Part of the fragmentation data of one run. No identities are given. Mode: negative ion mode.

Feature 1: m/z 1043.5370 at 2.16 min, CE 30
1) 327.2371	0.9
2) 655.3309	0.9
3) 673.3442	0.5
4) 707.3685	1.0
5) 725.3661	0.5
6) 983.5761	1.9
7) 1043.5396	100.0

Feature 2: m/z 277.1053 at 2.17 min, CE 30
1) 61.9894	71.6
2) 121.0312	100.0

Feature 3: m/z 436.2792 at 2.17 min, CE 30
1) 78.9582	4.4
2) 140.0103	4.3
3) 148.0041	0.6
4) 196.0371	17.4
5) 239.2356	16.7
6) 346.0939	1.4
7) 375.2082	1.0
8) 375.2322	8.0
9) 436.2792	100.0

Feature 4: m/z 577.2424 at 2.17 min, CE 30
1) 289.0694	15.3
2) 299.0442	68.5
3) 326.1947	13.0
4) 390.1763	14.2
5) 480.2213	15.8
6) 486.2043	11.9
7) 486.2324	29.8
8) 513.2171	12.2
9) 513.2450	100.0
10) 550.3204	38.0

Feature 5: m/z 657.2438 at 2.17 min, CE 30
1) 577.2449	100.0

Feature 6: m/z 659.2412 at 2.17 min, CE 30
1) 577.2441	100.0
2) 578.2352	2.3
3) 579.2437	25.9
4) 657.4771	2.2
5) 657.5086	2.7
6) 659.2401	2.6

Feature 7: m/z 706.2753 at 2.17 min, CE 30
1) 265.1507	2.2
2) 577.2139	8.1
3) 577.2448	100.0
4) 577.2654	3.2

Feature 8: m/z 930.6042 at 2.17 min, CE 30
1) 327.2311	17.2
2) 750.5476	9.3
3) 780.5804	4.0
4) 811.5240	4.5
5) 856.5735	100.0
6) 930.6129	25.4

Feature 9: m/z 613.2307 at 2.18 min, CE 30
1) 537.2007	9.0
2) 555.2566	1.8
3) 555.2896	20.2
4) 581.2123	5.6
5) 613.2313	100.0

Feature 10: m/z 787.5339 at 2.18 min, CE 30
1) 301.2089	6.9
2) 303.2327	9.8
3) 464.3064	8.6
4) 577.2380	5.1
5) 705.4796	4.3
6) 724.5164	5.7
7) 741.4913	5.8
8) 750.5271	100.0
9) 750.5750	16.7
10) 787.5345	35.5

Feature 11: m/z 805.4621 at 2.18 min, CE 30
1) 722.4894	4.4
2) 723.5029	16.6
3) 723.5441	2.2
4) 730.5650	8.9
5) 731.5737	100.0
6) 731.6085	4.4
7) 753.5526	30.4
8) 755.6008	15.8
9) 787.5487	6.9
10) 787.5822	4.6

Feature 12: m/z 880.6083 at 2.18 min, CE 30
1) 736.5366	2.2
2) 778.5766	9.2
3) 805.6042	2.9
4) 806.6071	100.0
5) 818.6063	2.4
6) 880.6153	9.3

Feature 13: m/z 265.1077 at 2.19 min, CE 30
1) 61.9884	2.7
2) 79.9547	2.6
3) 96.9604	100.0

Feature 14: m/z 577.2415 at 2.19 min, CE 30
1) 299.0397	9.9
2) 424.1629	2.9
3) 436.2827	3.0
4) 462.2963	3.8
5) 486.2130	2.4
6) 486.2334	5.1
7) 513.2469	17.4
8) 513.2648	6.5
9) 562.2173	2.5
10) 577.2447	100.0

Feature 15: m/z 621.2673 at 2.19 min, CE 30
1) 327.2295	2.7
2) 328.2368	3.1
3) 513.2451	8.2
4) 547.3487	5.7
5) 577.2452	100.0

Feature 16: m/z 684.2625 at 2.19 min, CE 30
1) 61.9887	3.9
2) 577.2438	100.0
3) 621.2764	3.0
4) 684.2676	2.7

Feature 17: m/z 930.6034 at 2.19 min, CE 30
1) 327.2332	17.2
2) 750.5471	5.7
3) 811.5137	5.6
4) 856.5740	100.0

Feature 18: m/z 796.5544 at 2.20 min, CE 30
1) 315.1884	0.9
2) 377.2480	0.8
3) 466.3406	0.6
4) 719.5014	1.2
5) 722.5190	2.2
6) 723.5261	1.6
7) 737.5188	2.6
8) 769.5438	11.7
9) 796.5626	100.0

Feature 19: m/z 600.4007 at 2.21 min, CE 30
1) 158.0381	3.0
2) 158.0813	9.1
3) 267.2722	5.9
4) 375.2240	17.5
5) 403.2561	3.6
6) 600.4051	100.0

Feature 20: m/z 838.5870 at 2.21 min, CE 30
1) 577.2632	9.6
2) 764.5275	100.0
3) 764.5731	23.1
4) 777.5581	13.4
5) 778.4662	17.8
6) 778.5163	8.9
7) 778.5634	72.6
8) 778.5834	49.7
9) 779.4686	13.4
10) 838.5959	34.7

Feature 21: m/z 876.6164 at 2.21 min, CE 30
1) 327.2260	5.8
2) 764.5027	11.7
3) 764.5396	8.8
4) 764.5823	8.8
5) 774.5413	8.9
6) 802.5407	18.1
7) 802.5788	100.0
8) 814.5869	28.8
9) 838.6127	3.1
10) 876.6286	12.6

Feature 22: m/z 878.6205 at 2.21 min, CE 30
1) 327.2304	2.0
2) 804.5872	100.0
3) 878.6180	13.5

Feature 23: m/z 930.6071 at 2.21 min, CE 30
1) 283.2406	2.1
2) 327.2316	19.6
3) 750.5475	3.8
4) 811.5142	7.6
5) 856.5748	100.0
6) 930.6066	21.9

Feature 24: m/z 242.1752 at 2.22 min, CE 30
1) 61.9900	100.0

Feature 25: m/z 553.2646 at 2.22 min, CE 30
1) 225.0052	0.7
2) 553.2656	100.0

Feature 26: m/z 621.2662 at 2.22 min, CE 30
1) 327.2314	5.0
2) 328.2358	4.6
3) 513.2421	8.6
4) 547.3405	9.8
5) 577.2428	100.0
6) 594.3773	3.8

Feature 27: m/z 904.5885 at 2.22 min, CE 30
1) 283.2377	6.6
2) 301.2138	17.5
3) 327.2253	14.1
4) 724.5163	20.3
5) 822.5829	14.4
6) 830.4418	8.1
7) 830.5222	7.2
8) 830.5551	100.0
9) 830.6027	23.2
10) 904.5924	28.6

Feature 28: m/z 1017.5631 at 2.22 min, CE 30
1) 275.1982	9.7
2) 301.2173	22.0
3) 379.1149	10.1
4) 397.1343	24.3
5) 655.3287	23.9
6) 673.3397	15.2
7) 681.3461	47.1
8) 699.3588	16.1
9) 701.3718	4.2
10) 957.5596	100.0

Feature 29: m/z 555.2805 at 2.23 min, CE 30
1) 225.0072	1.0
2) 555.2832	100.0

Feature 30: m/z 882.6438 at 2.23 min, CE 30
1) 761.5557	2.1
2) 778.5584	4.4
3) 778.5912	9.9
4) 780.5999	2.1
5) 808.6227	100.0
6) 820.6137	4.7

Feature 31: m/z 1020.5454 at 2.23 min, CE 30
1) 61.9902	21.6
2) 301.2177	9.8
3) 397.1376	10.0
4) 655.3428	7.7
5) 657.3432	4.6
6) 681.3558	5.2
7) 682.3832	5.2
8) 752.5446	4.4
9) 960.5608	22.4
10) 1020.5474	100.0

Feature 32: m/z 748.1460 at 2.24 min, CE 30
1) 257.2292	5.2
2) 301.2182	100.0
3) 303.2357	95.4
4) 462.3005	12.1
5) 464.3100	17.9

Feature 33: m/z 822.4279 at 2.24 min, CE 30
1) 301.2186	5.6
2) 331.2670	7.5
3) 464.3196	2.2
4) 724.5464	4.1
5) 748.5291	100.0
6) 748.6140	4.2
7) 772.6080	3.6

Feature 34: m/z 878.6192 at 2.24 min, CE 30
1) 327.2328	3.3
2) 804.5921	100.0
3) 818.5953	2.0
4) 878.6289	11.4

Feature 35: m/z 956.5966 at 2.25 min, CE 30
1) 301.2237	29.3
2) 397.1409	84.7
3) 398.1444	18.8
4) 415.1515	17.9
5) 700.3389	44.7
6) 700.3691	100.0
7) 722.5138	30.8
8) 723.5046	41.7
9) 751.5365	37.0
10) 778.5573	22.6

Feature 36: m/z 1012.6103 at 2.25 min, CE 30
1) 141.0182	36.6
2) 216.9976	100.0
3) 1012.6050	19.6

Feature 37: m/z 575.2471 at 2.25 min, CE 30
1) 436.2928	1.3
2) 575.2537	100.0

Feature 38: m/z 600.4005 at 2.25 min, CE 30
1) 181.0807	6.1
2) 375.2198	10.6
3) 600.3995	100.0

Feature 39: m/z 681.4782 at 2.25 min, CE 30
1) 301.2187	11.2
2) 375.2253	5.6
3) 377.2286	8.4
4) 377.2476	34.8
5) 379.2550	5.6
6) 464.3138	9.3
7) 577.2364	100.0
8) 577.2729	25.9
9) 600.4124	14.1
10) 681.4777	39.3

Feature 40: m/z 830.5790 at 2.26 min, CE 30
1) 709.5113	13.9
2) 748.5275	11.1
3) 752.5640	67.5
4) 756.5800	100.0
5) 768.5801	8.9
6) 778.5627	9.6
7) 778.5921	6.6
8) 780.5947	79.8
9) 812.5848	7.4
10) 830.5855	66.3

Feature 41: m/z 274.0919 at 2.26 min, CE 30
1) 57.9769	22.5
2) 70.0293	37.0
3) 92.0109	42.4
4) 111.0446	15.5
5) 136.0060	51.6
6) 138.0568	86.6
7) 138.0615	95.3
8) 150.0539	54.2
9) 152.0260	36.4
10) 152.0370	100.0

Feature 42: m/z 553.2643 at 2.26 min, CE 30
1) 225.0041	1.7
2) 551.4880	2.7
3) 553.2692	100.0

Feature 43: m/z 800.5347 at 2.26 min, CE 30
1) 277.2170	12.7
2) 301.2069	3.4
3) 303.2381	3.4
4) 726.5367	90.0
5) 750.5412	100.0
6) 753.6132	2.3
7) 774.5388	4.3
8) 800.5289	9.8

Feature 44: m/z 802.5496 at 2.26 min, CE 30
1) 303.2329	5.2
2) 681.4818	3.1
3) 728.5563	27.3
4) 750.5374	13.6
5) 750.5737	5.1
6) 752.5530	100.0
7) 784.5486	14.7
8) 802.5584	35.2

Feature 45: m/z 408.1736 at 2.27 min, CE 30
1) 112.0789	3.7
2) 140.0726	5.7
3) 158.0834	100.0
4) 170.0834	3.4
5) 193.0964	10.9

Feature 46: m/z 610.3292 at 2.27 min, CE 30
1) 393.2183	1.1
2) 393.2358	3.0
3) 407.2611	0.8
4) 494.2841	21.2
5) 536.3583	0.9
6) 536.3805	5.7
7) 610.3320	100.0

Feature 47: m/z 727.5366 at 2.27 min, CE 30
1) 303.2161	4.5
2) 303.2375	6.7
3) 304.2359	8.9
4) 305.2375	15.6
5) 307.2656	9.0
6) 727.5336	100.0

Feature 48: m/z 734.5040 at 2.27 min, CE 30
1) 257.2217	1.0
2) 301.2141	18.1
3) 303.2286	2.5
4) 448.2654	1.4
5) 450.2887	4.6
6) 734.5103	100.0

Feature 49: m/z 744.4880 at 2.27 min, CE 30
1) 257.2254	2.8
2) 301.2124	11.5
3) 301.2485	2.0
4) 303.2307	1.4
5) 460.2511	1.7
6) 460.2782	1.7
7) 734.5508	3.2
8) 744.4960	100.0

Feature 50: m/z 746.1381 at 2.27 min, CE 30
1) 257.2261	10.9
2) 301.2161	100.0
3) 303.2315	5.6
4) 327.2311	19.5
5) 436.2741	4.6
6) 444.2836	3.1
7) 462.2952	15.3
8) 744.1320	4.7

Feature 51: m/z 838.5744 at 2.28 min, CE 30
1) 301.2145	3.6
2) 303.2294	8.5
3) 331.2677	2.2
4) 464.3152	2.8
5) 749.5468	3.4
6) 750.5495	100.0
7) 764.5257	76.4
8) 778.5716	24.2
9) 781.6005	3.1
10) 838.5760	10.1

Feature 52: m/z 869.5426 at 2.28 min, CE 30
1) 778.5793	3.3
2) 794.5551	11.4
3) 795.5717	100.0
4) 808.6044	2.1
5) 819.5636	2.8

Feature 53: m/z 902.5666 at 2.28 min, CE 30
1) 303.2309	2.4
2) 722.5074	100.0
3) 724.5315	3.2
4) 752.5491	2.4
5) 818.5971	2.2

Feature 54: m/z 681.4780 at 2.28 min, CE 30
1) 235.0826	21.3
2) 243.0594	17.4
3) 243.2936	30.4
4) 301.2145	14.5
5) 377.2337	37.8
6) 377.2546	100.0
7) 395.2543	69.2
8) 575.3983	26.7
9) 577.2411	33.4
10) 681.4763	72.4

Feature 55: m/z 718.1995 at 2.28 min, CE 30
1) 301.2027	56.3
2) 301.2190	100.0
3) 434.2638	15.0

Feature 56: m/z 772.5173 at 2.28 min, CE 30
1) 249.1851	3.5
2) 301.2140	15.5
3) 325.1930	12.8
4) 327.2321	2.7
5) 746.4814	12.2
6) 746.5032	57.7
7) 772.5117	100.0

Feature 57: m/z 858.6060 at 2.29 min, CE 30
1) 327.2333	18.4
2) 737.5240	3.2
3) 737.5409	3.5
4) 739.4921	3.4
5) 739.5154	4.3
6) 778.5770	35.6
7) 784.5734	100.0
8) 796.6105	7.0
9) 808.6152	4.2
10) 858.6086	27.1

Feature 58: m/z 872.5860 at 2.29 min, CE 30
1) 303.2261	7.5
2) 722.5137	100.0
3) 723.5268	6.5
4) 784.5717	10.1
5) 798.5647	17.0
6) 798.5972	19.7
7) 810.6169	12.3
8) 812.5498	6.9
9) 822.6018	25.5
10) 858.6274	12.7

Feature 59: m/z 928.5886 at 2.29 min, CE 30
1) 722.5149	21.4
2) 722.5401	13.2
3) 723.5276	5.0
4) 736.5338	5.0
5) 748.5286	100.0
6) 750.5350	51.3
7) 753.5516	5.1
8) 780.5169	3.4
9) 822.5872	22.9
10) 822.6182	18.5

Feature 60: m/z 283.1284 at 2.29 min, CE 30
1) 59.0150	44.9
2) 112.0751	29.7
3) 114.0925	7.5
4) 121.0189	5.1
5) 140.0709	77.5
6) 158.0851	100.0
7) 175.0855	24.8
8) 193.0949	26.0
9) 201.0252	6.6

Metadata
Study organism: Galaxea fascicularis, Clavularia inflata
Acquired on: ABI Sciex 6600 TripleTOF
Study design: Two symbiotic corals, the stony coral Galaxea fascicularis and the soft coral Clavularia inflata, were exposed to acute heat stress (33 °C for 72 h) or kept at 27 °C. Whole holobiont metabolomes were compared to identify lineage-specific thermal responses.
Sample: time: 72 h; treatment: heat stress (33 °C); material: whole coral holobiont; method: HILIC, negative mode
Data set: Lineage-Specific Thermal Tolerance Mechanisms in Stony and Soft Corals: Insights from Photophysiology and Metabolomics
